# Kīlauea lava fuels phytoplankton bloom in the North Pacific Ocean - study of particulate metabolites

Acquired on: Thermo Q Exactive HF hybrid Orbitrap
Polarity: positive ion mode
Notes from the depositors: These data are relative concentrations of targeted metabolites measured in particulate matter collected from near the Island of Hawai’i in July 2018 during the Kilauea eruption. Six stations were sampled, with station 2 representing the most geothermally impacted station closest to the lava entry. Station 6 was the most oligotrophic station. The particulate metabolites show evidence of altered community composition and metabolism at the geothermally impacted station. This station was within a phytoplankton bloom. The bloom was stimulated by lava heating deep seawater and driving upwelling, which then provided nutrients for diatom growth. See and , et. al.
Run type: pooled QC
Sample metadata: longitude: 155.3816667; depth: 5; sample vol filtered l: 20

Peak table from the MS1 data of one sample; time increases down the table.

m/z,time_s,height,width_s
545.3115,762,1.2e5,3
188.5634,762,1.1e5,38
297.2789,762,9.3e4,3
657.4365,762,8.1e4,3
95.0496,762,8.0e4,18
489.2485,762,4.7e4,2
131.0351,762,4.1e4,8
267.1228,762,4.0e4,3
360.3109,762,3.7e4,3
433.1860,762,3.7e4,2
111.0206,763,4.3e5,9
601.3739,763,5.5e4,3
102.0917,763,1.0e5,2
122.5384,764,4.8e4,3
102.0412,764,6.1e4,8
244.1907,764,5.1e4,3
384.3473,764,3.0e5,3
338.3417,764,2.4e5,3
228.1958,764,9.8e4,3
222.6062,764,5.0e4,5
156.9906,765,1.1e5,13
209.0768,765,5.9e4,27
226.1802,765,3.5e4,4
199.9881,765,3.7e5,25
216.0964,765,7.8e4,85
95.0496,765,7.8e4,2
129.5358,765,3.5e4,27
143.0605,765,2.8e5,374
102.0917,765,9.8e4,7
111.0205,767,3.8e5,4
91.0296,767,1.3e5,12
95.0495,767,7.1e4,2
102.0273,767,5.8e4,3
144.9707,767,5.2e4,2
122.5383,767,4.3e4,1
131.0351,767,4.1e4,12
218.9367,768,4.9e4,225
111.5219,768,4.2e4,9
124.0415,768,5.7e4,5
144.9965,768,3.7e4,4
156.9906,769,9.9e4,3
95.0496,769,7.4e4,7
111.5380,769,3.9e4,4
94.5460,771,1.7e5,7
111.5220,771,3.5e4,4
111.0206,771,4.1e5,9
91.0296,772,1.3e5,19
474.3135,772,1.2e5,3
156.9906,772,1.1e5,8
124.0413,772,5.8e4,5
200.0076,774,7.3e5,485
102.0917,774,9.7e4,6
122.5371,775,3.5e4,6
103.9559,775,2.3e5,3
209.9873,775,2.3e5,465
222.6062,775,4.8e4,9
102.0275,776,5.9e4,12
144.9707,776,5.6e4,3
111.5379,776,3.9e4,4
371.3158,777,4.6e4,3
94.5462,778,1.5e5,15
131.0349,779,3.7e4,2
122.5375,779,3.7e4,2
111.0206,780,3.8e5,3
98.5125,780,2.5e5,81
197.0202,780,5.3e4,17
102.0917,780,9.7e4,7
111.5219,780,4.0e4,5
211.9843,781,1.6e5,455
131.0350,781,3.7e4,4
111.5380,781,3.3e4,4
156.9906,782,1.0e5,18
124.0413,782,7.1e4,10
111.0205,783,3.7e5,1
111.5217,783,4.4e4,3
111.5380,784,3.4e4,2
111.0205,784,3.9e5,5
108.0232,785,5.9e4,56
102.0917,785,8.9e4,3
95.0495,785,5.9e4,4
222.6078,785,4.9e4,10
104.0373,786,5.7e4,309
103.0331,786,1.1e5,1
95.0496,786,7.4e4,8
132.0353,786,5.4e4,6
205.0172,786,1.9e5,207
190.0499,786,6.9e4,7
413.2663,786,6.5e4,3
131.0350,786,4.7e4,5
124.0414,786,4.6e4,7
150.0266,787,3.3e4,4
103.9559,787,2.6e5,24
214.9862,787,5.7e4,89
436.3423,787,4.7e4,3
132.5313,788,1.6e5,383
199.9881,788,3.4e5,40
111.0205,789,4.0e5,5
197.0201,789,4.0e4,4
94.5465,789,1.4e5,15
218.1571,789,3.5e4,52
102.0917,790,9.5e4,8
131.0351,790,4.0e4,8
111.5216,791,4.3e4,2
144.9933,791,5.7e4,3
102.0413,791,5.5e4,4
122.5568,791,4.2e4,5
111.0205,791,4.0e5,9
144.9707,792,5.1e4,4
102.0275,792,4.8e4,4
122.5384,792,3.9e4,4
222.6069,792,4.7e4,3
124.0413,793,5.0e4,6
95.0495,794,6.3e4,1
144.9683,794,5.5e4,6
197.0199,794,3.6e4,3
102.0410,795,5.2e4,11
188.5634,796,8.5e4,37
95.0496,796,6.9e4,3
222.6079,796,4.5e4,4
144.9946,797,4.4e4,4
124.0414,797,5.7e4,4
199.0139,798,1.5e5,440
102.0275,798,4.9e4,5
197.0200,798,4.3e4,6
122.5384,798,3.7e4,5
131.0350,799,3.5e4,3
102.0917,799,9.6e4,12
95.0496,800,6.2e4,2
111.0205,801,3.8e5,2
122.5564,801,3.6e4,7
197.0201,801,3.8e4,4
111.0206,802,3.8e5,5
143.5622,802,4.4e4,33
94.5460,803,1.4e5,15
222.6095,803,4.2e4,5
95.0495,803,5.8e4,3
124.0414,803,5.5e4,8
103.9559,804,2.3e5,4
122.5384,804,4.1e4,3
91.0296,805,1.4e5,25
131.0349,805,3.6e4,1
197.0198,805,3.6e4,3
95.0495,806,4.6e4,2
131.0350,806,3.5e4,2
111.0205,808,3.8e5,2
156.9907,808,1.1e5,88
95.0496,808,5.2e4,3
181.0144,808,9.2e4,480
124.0414,808,5.1e4,2
419.3157,809,4.8e4,9
102.0275,809,5.0e4,12
222.6076,809,4.5e4,8
207.0176,809,4.0e4,169
111.5222,810,4.0e4,20
103.9559,810,2.3e5,1
111.0205,811,3.6e5,2
144.9704,811,5.3e4,4
222.6085,811,4.2e4,5
95.0495,812,6.0e4,2
131.0350,812,3.9e4,7
122.5382,812,3.8e4,6
111.0206,813,3.7e5,3
291.9333,813,3.4e4,69
144.9936,813,5.4e4,2
95.0496,814,5.1e4,3
214.9426,814,3.5e5,411
111.0205,814,3.5e5,2
103.9559,816,2.6e5,2
94.5460,816,1.6e5,15
102.0917,816,1.0e5,17
235.8689,816,6.5e4,253
124.0413,816,5.5e4,16
144.9949,816,4.2e4,6
102.0411,816,3.9e4,3
111.0205,817,3.8e5,3
95.0496,817,4.9e4,4
111.5380,817,4.7e4,9
197.0201,817,3.7e4,8
91.0296,818,1.5e5,5
124.0427,818,5.2e4,1
199.9881,819,2.5e5,62
216.9397,819,2.4e5,408
111.0206,820,3.7e5,3
105.0451,821,1.2e5,202
197.0201,821,3.5e4,7
222.6094,822,4.3e4,16
417.7032,822,3.5e4,8
144.9709,822,5.7e4,4
111.0205,824,4.0e5,3
94.5460,824,1.7e5,19
91.0296,824,1.3e5,5
95.0443,825,2.1e5,194
209.0767,825,4.2e4,9
103.9559,826,2.4e5,10
124.0413,826,5.1e4,4
144.9936,826,5.1e4,10
102.0410,826,4.0e4,15
122.5563,827,3.5e4,11
95.0496,827,5.5e4,11
197.0200,827,3.5e4,2
